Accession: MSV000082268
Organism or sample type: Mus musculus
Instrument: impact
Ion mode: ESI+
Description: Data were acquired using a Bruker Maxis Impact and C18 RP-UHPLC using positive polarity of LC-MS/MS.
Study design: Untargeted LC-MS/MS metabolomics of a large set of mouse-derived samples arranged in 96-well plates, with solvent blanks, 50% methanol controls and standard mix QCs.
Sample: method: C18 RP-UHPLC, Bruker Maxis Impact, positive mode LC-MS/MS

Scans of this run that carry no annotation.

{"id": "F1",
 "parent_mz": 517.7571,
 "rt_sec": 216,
 "mzs": [110.0718, 136.0775, 338.1853, 86.0970, 165.0553, 159.0922, 182.0829, 251.1526, 439.1780, 296.1540],
 "intensities": [999, 629, 506, 350, 269, 250, 246, 208, 203, 202]}

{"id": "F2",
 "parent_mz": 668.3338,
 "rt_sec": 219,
 "mzs": [358.1998, 227.1038, 199.1084, 359.2028, 243.1354, 283.1458, 136.0757, 120.0807, 261.1460, 228.1072],
 "intensities": [999, 455, 274, 188, 178, 169, 162, 98, 86, 55]}

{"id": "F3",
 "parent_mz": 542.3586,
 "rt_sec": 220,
 "mzs": [159.0920, 315.1472, 170.0607, 204.1139, 298.1205, 187.0873, 215.1190, 287.1527, 229.1561, 200.1402],
 "intensities": [999, 452, 395, 379, 302, 190, 111, 103, 102, 88]}

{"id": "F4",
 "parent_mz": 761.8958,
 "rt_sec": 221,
 "mzs": [344.1839, 227.1030, 345.1879, 588.3044, 589.3095, 217.1343, 245.1285, 199.1091, 268.1687, 326.1743],
 "intensities": [999, 304, 290, 282, 215, 195, 131, 116, 105, 87]}

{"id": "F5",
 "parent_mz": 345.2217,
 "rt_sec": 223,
 "mzs": [110.0707, 223.1555, 251.1502, 178.1336, 229.1552, 70.0651, 224.1580, 111.0738, 138.0662, 206.1296],
 "intensities": [999, 861, 478, 429, 169, 148, 98, 77, 74, 70]}

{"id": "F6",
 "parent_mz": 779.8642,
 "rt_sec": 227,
 "mzs": [350.1665, 136.0728, 235.1400, 185.0892, 253.1153, 351.1721, 166.0838, 263.1350, 157.0948, 497.2631],
 "intensities": [999, 330, 290, 274, 210, 197, 147, 145, 140, 132]}

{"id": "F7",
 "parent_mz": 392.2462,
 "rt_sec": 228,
 "mzs": [120.0775, 233.1597, 86.0940, 121.0808, 245.1804, 234.1625, 103.0516, 261.1534],
 "intensities": [999, 223, 153, 89, 62, 30, 28, 21]}

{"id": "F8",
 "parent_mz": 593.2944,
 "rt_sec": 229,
 "mzs": [120.0775, 207.1090, 242.1440, 86.0946, 217.1286, 243.1317, 589.3737, 245.1242, 101.0678, 235.1023],
 "intensities": [999, 214, 193, 137, 133, 130, 127, 112, 111, 108]}

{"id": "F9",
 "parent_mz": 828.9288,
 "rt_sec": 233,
 "mzs": [136.0726, 828.9282, 772.3884, 292.1237, 358.1914, 181.0932, 349.1455, 773.3901, 268.1610, 155.0788],
 "intensities": [999, 636, 554, 536, 483, 481, 275, 274, 263, 224]}

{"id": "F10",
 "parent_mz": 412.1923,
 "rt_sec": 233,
 "mzs": [120.0779, 159.0881, 361.1913, 121.0825, 157.0568, 177.0528, 86.0943, 344.1658, 132.0788, 175.1146],
 "intensities": [999, 293, 216, 109, 95, 89, 88, 88, 85, 78]}

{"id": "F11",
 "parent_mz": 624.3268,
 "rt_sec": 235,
 "mzs": [622.0215, 539.9996, 477.9837, 558.0109, 217.0780, 116.0686, 475.9867, 110.0692],
 "intensities": [999, 104, 42, 36, 31, 30, 24, 21]}

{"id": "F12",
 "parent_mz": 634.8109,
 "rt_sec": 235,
 "mzs": [279.1302, 280.1331, 233.1252, 228.1317, 617.2975, 357.1478, 243.1065, 136.0732, 70.0639, 504.2124],
 "intensities": [999, 157, 115, 114, 109, 108, 106, 95, 94, 84]}

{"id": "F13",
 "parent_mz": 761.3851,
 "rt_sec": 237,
 "mzs": [392.1883, 323.1674, 640.3586, 673.3345, 269.1042, 380.1670, 485.2328, 410.2000, 747.8633, 397.1597],
 "intensities": [999, 578, 504, 498, 488, 466, 464, 446, 432, 431]}

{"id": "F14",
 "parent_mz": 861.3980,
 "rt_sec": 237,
 "mzs": [350.1672, 327.1299, 299.1344, 185.0898, 351.1704, 136.0730, 253.1145, 426.1980, 421.2020, 157.0942],
 "intensities": [999, 561, 394, 251, 210, 195, 174, 146, 119, 107]}

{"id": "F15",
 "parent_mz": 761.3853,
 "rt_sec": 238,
 "mzs": [392.1882, 323.1673, 269.1033, 485.2326, 410.1988, 640.3593, 747.8633, 673.3350, 380.1682, 682.3432],
 "intensities": [999, 666, 562, 561, 558, 558, 537, 494, 490, 477]}

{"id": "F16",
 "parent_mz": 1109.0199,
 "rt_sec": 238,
 "mzs": [415.2300, 1109.0187, 212.1003, 950.9484, 951.4507, 211.1413, 416.2321, 183.1463, 951.9501, 422.2365],
 "intensities": [999, 557, 440, 380, 363, 272, 240, 219, 208, 114]}

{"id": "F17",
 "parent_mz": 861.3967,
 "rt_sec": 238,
 "mzs": [350.1668, 327.1312, 299.1359, 185.0908, 351.1685, 136.0723, 426.1991, 253.1146, 157.0943, 527.2763],
 "intensities": [999, 708, 425, 305, 258, 230, 223, 158, 136, 127]}

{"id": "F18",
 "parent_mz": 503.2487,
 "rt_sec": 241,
 "mzs": [272.1252, 366.1655, 138.0893, 273.1287, 260.1255, 367.1681, 154.0825, 107.0480, 261.1272, 200.1067],
 "intensities": [999, 213, 205, 188, 145, 65, 56, 50, 28, 27]}

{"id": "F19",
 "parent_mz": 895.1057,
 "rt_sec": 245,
 "mzs": [601.3275, 640.3591, 392.1886, 602.3300, 323.1679, 410.1985, 641.3615, 491.2555, 526.2658, 395.2256],
 "intensities": [999, 570, 365, 254, 246, 235, 212, 180, 120, 119]}

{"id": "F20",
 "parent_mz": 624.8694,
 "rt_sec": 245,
 "mzs": [622.0220, 623.0237, 539.9982, 169.1313, 477.9838, 558.0113, 197.1257, 229.1519, 475.9875, 455.9847],
 "intensities": [999, 142, 106, 56, 40, 36, 35, 29, 23, 22]}

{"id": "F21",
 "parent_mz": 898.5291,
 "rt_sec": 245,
 "mzs": [601.3282, 640.3594, 392.1886, 323.1678, 602.3314, 410.1988, 641.3613, 491.2562, 526.2648, 395.2242],
 "intensities": [999, 751, 557, 402, 323, 308, 304, 233, 201, 197]}

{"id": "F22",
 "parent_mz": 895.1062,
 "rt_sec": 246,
 "mzs": [640.3581, 392.1881, 601.3275, 323.1679, 410.1985, 641.3619, 491.2552, 395.2226, 295.1367, 120.0789],
 "intensities": [999, 752, 485, 479, 379, 327, 324, 282, 246, 221]}

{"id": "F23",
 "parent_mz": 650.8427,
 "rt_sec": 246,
 "mzs": [230.1104, 201.1207, 173.1255, 337.2188, 300.1888, 365.2132, 155.0786, 594.3183, 183.1463, 213.0848],
 "intensities": [999, 406, 295, 294, 260, 243, 154, 144, 132, 113]}

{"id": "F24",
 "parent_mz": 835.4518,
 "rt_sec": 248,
 "mzs": [292.1253, 136.0733, 229.1512, 181.0939, 421.1691, 835.4473, 624.8672, 197.1264, 169.1310, 293.1290],
 "intensities": [999, 868, 768, 579, 544, 489, 261, 252, 183, 168]}

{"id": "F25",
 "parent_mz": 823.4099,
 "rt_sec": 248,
 "mzs": [392.1878, 640.3587, 323.1676, 410.1972, 295.1365, 395.2239, 244.1263, 578.2764, 775.3842, 473.2062],
 "intensities": [999, 863, 766, 695, 604, 500, 456, 416, 398, 379]}

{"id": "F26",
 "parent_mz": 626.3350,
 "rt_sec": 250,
 "mzs": [219.1472, 623.0252, 120.0786, 247.1398, 217.1303, 227.1007, 326.1645, 365.2137, 624.0244, 245.1261],
 "intensities": [999, 897, 810, 562, 363, 335, 265, 260, 230, 218]}

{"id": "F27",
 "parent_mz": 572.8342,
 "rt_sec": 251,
 "mzs": [229.1525, 343.1572, 110.0693, 565.3018, 230.1550, 251.1467, 229.1165, 365.1880, 201.1206, 70.0640],
 "intensities": [999, 274, 216, 159, 155, 119, 119, 101, 96, 91]}

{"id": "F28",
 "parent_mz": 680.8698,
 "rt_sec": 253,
 "mzs": [229.1518, 217.0787, 230.1548, 189.0844, 110.0693, 316.1465, 672.3129, 251.1479, 559.2290, 171.0737],
 "intensities": [999, 153, 127, 74, 67, 51, 50, 49, 47, 42]}

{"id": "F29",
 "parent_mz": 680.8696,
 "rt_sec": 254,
 "mzs": [229.1517, 217.0794, 230.1550, 189.0842, 110.0699, 251.1478, 559.2291, 672.3121, 171.0744, 316.1472],
 "intensities": [999, 177, 145, 90, 79, 66, 50, 50, 49, 49]}

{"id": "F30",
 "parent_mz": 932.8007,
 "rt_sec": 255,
 "mzs": [640.3576, 392.1885, 641.3621, 410.2001, 323.1668, 491.2577, 742.8598, 526.2639, 120.0782, 543.3057],
 "intensities": [999, 546, 443, 434, 350, 330, 232, 205, 189, 187]}

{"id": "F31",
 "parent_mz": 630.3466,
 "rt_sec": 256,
 "mzs": [229.1520, 187.1048, 230.1550, 215.1005, 110.0687, 571.2656, 458.1832, 251.1476, 344.1406, 494.2302],
 "intensities": [999, 315, 144, 113, 90, 85, 79, 71, 58, 51]}

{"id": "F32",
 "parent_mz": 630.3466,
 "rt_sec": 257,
 "mzs": [229.1519, 187.1053, 110.0693, 230.1547, 215.1004, 458.1833, 571.2657, 251.1470, 70.0641, 494.2324],
 "intensities": [999, 350, 133, 130, 116, 105, 94, 88, 72, 58]}

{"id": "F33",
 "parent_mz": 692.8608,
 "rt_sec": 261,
 "mzs": [267.1460, 295.1408, 120.0788, 676.3587, 326.1678, 394.2077, 227.1000, 268.1502, 296.1440, 351.2001],
 "intensities": [999, 936, 875, 417, 284, 280, 270, 220, 203, 183]}

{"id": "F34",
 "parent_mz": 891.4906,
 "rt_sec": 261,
 "mzs": [292.1267, 421.1665, 136.0735, 891.4909, 181.0946, 342.2346, 169.1319, 197.1249, 681.4131, 211.1420],
 "intensities": [999, 710, 653, 618, 475, 445, 297, 276, 262, 210]}

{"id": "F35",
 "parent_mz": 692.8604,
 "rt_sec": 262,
 "mzs": [267.1458, 120.0786, 295.1408, 676.3580, 326.1667, 394.2083, 227.0995, 296.1441, 351.1968, 217.1305],
 "intensities": [999, 870, 831, 309, 256, 231, 216, 208, 202, 189]}

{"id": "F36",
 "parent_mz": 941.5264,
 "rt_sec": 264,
 "mzs": [941.5270, 292.1258, 421.1672, 136.0734, 441.3028, 181.0947, 730.9453, 730.3692, 731.4452, 825.9436],
 "intensities": [999, 705, 571, 359, 247, 234, 201, 193, 165, 163]}

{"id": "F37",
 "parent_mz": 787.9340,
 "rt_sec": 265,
 "mzs": [229.1519, 187.1412, 215.1365, 230.1547, 431.2095, 188.1434, 316.1831, 110.0686, 787.9328, 251.1482],
 "intensities": [999, 691, 299, 139, 85, 68, 57, 56, 53, 49]}

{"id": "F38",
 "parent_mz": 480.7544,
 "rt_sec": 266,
 "mzs": [136.0734, 181.0937, 120.0777, 191.1142, 292.1277, 86.0951, 192.1191, 458.2260, 457.7250, 219.1092],
 "intensities": [999, 259, 203, 179, 168, 148, 139, 128, 127, 109]}

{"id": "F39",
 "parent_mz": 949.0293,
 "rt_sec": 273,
 "mzs": [307.1257, 279.1299, 949.0248, 436.1665, 136.0741, 441.3033, 169.1314, 730.9417, 231.1678, 197.1264],
 "intensities": [999, 883, 765, 594, 355, 343, 282, 282, 282, 263]}

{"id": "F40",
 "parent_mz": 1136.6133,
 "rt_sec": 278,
 "mzs": [601.3278, 602.3315, 455.2589, 342.1772, 1032.6005, 147.0735, 638.3433, 700.3964, 603.3320, 260.1577],
 "intensities": [999, 356, 137, 136, 122, 104, 101, 94, 83, 79]}

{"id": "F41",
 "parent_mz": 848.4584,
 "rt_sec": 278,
 "mzs": [187.1419, 342.2351, 215.1362, 183.1469, 211.1419, 343.2385, 431.2101, 188.1451, 844.9792, 845.4795],
 "intensities": [999, 817, 440, 367, 350, 279, 151, 145, 133, 126]}

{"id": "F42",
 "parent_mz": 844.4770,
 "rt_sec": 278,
 "mzs": [342.2354, 187.1420, 215.1364, 211.1413, 183.1468, 343.2384, 844.4775, 431.2084, 245.1831, 316.1836],
 "intensities": [999, 979, 455, 400, 370, 203, 195, 164, 124, 104]}

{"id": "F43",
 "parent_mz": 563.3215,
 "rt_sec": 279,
 "mzs": [187.1419, 86.0954, 110.0692, 215.1366, 183.1476, 211.1429, 132.0989, 188.1434, 217.0774, 251.1467],
 "intensities": [999, 214, 195, 168, 145, 124, 108, 108, 74, 68]}

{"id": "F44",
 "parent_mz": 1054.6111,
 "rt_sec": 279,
 "mzs": [1054.6096, 647.3326, 227.1732, 292.1260, 421.1673, 441.3024, 136.0728, 518.2913, 648.3383, 199.1780],
 "intensities": [999, 707, 487, 447, 396, 380, 326, 296, 252, 225]}

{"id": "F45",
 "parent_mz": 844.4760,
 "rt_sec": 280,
 "mzs": [187.1420, 342.2354, 211.1416, 215.1366, 183.1476, 431.2083, 343.2374, 844.4796, 530.2772, 316.1834],
 "intensities": [999, 924, 458, 418, 344, 171, 168, 129, 123, 104]}

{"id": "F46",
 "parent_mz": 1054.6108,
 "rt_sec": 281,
 "mzs": [1054.6058, 647.3328, 227.1735, 292.1264, 441.3027, 136.0747, 421.1674, 518.2932, 648.3356, 199.1772],
 "intensities": [999, 988, 715, 626, 472, 464, 460, 421, 360, 330]}

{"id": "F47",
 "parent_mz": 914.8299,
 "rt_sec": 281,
 "mzs": [475.2187, 583.3190, 653.3537, 453.2415, 326.1677, 340.1581, 227.1007, 201.1212, 455.2562, 654.3560],
 "intensities": [999, 827, 745, 500, 470, 468, 458, 385, 365, 354]}

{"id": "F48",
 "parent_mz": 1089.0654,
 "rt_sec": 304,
 "mzs": [640.3593, 392.1896, 187.1420, 410.1987, 323.1686, 641.3609, 491.2559, 543.3065, 120.0794, 215.1364],
 "intensities": [999, 557, 377, 367, 356, 338, 309, 184, 152, 151]}

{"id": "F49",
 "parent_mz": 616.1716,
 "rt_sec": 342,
 "mzs": [616.1702, 557.1600, 558.1580, 555.1631, 539.9956, 614.1750, 455.9871, 558.0110, 477.9821, 559.1639],
 "intensities": [999, 399, 190, 59, 56, 47, 44, 38, 27, 25]}

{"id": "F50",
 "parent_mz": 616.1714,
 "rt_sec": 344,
 "mzs": [616.1702, 557.1593, 558.1592, 539.9951, 614.1782, 558.0236, 477.9772, 455.9814, 475.9915],
 "intensities": [999, 359, 167, 103, 101, 32, 29, 20, 19]}

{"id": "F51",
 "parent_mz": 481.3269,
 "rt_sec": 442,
 "mzs": [481.3258, 165.0891, 177.0916, 123.1142, 166.0938, 443.3520, 191.1092, 206.1206, 149.0963, 205.1211],
 "intensities": [999, 259, 37, 37, 34, 32, 29, 25, 25, 22]}

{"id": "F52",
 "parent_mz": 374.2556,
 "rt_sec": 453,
 "mzs": [337.2026, 149.0102, 131.0001, 263.2346, 319.1933, 95.0843, 338.2060, 109.0995, 167.0208, 81.0687],
 "intensities": [999, 470, 415, 242, 234, 230, 222, 219, 201, 192]}

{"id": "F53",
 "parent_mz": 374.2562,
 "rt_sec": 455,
 "mzs": [337.2032, 149.0109, 130.9996, 355.2124, 338.2052, 319.1915, 167.0222, 263.2346, 95.0846, 223.0463],
 "intensities": [999, 422, 405, 204, 202, 202, 163, 155, 135, 97]}

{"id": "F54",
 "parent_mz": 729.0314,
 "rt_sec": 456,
 "mzs": [377.2636, 378.2681, 374.2560, 374.7574, 337.2018, 206.1233],
 "intensities": [999, 212, 152, 80, 60, 50]}

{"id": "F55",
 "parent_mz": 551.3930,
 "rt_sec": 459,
 "mzs": [374.2556, 337.2026, 374.7575, 206.1233, 197.1179, 149.0103, 243.1403, 338.2062, 375.2589, 131.0000],
 "intensities": [999, 766, 538, 355, 331, 262, 169, 167, 153, 152]}

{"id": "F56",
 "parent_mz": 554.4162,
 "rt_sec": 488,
 "mzs": [376.2704, 339.2196, 376.7724, 244.1503, 357.2258, 223.0490, 321.2077, 395.2446, 149.0094, 377.2756],
 "intensities": [999, 709, 672, 362, 214, 152, 147, 143, 139, 137]}

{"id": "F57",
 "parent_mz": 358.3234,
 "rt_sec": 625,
 "mzs": [219.1734, 273.2211, 220.1780, 203.1417, 343.2993, 163.1119, 205.1571, 217.1566, 161.0968, 344.3006],
 "intensities": [999, 163, 160, 145, 145, 66, 64, 44, 42, 42]}

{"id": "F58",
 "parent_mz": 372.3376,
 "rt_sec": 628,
 "mzs": [233.1896, 217.1575, 234.1931, 173.1344, 218.1607],
 "intensities": [999, 248, 139, 42, 39]}

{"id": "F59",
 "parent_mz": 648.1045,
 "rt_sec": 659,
 "mzs": [648.4396, 648.1049, 647.7688, 647.4322],
 "intensities": [999, 937, 219, 207]}

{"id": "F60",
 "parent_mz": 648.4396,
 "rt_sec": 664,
 "mzs": [648.4380, 648.1028, 648.7739, 647.7686, 647.4284],
 "intensities": [999, 829, 536, 66, 30]}

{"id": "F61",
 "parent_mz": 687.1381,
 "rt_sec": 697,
 "mzs": [687.1357, 685.4303, 158.9671, 132.9857],
 "intensities": [999, 28, 23, 23]}

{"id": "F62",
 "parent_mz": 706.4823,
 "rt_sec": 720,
 "mzs": [706.4786, 706.1470, 706.8134, 705.8170],
 "intensities": [999, 918, 693, 39]}
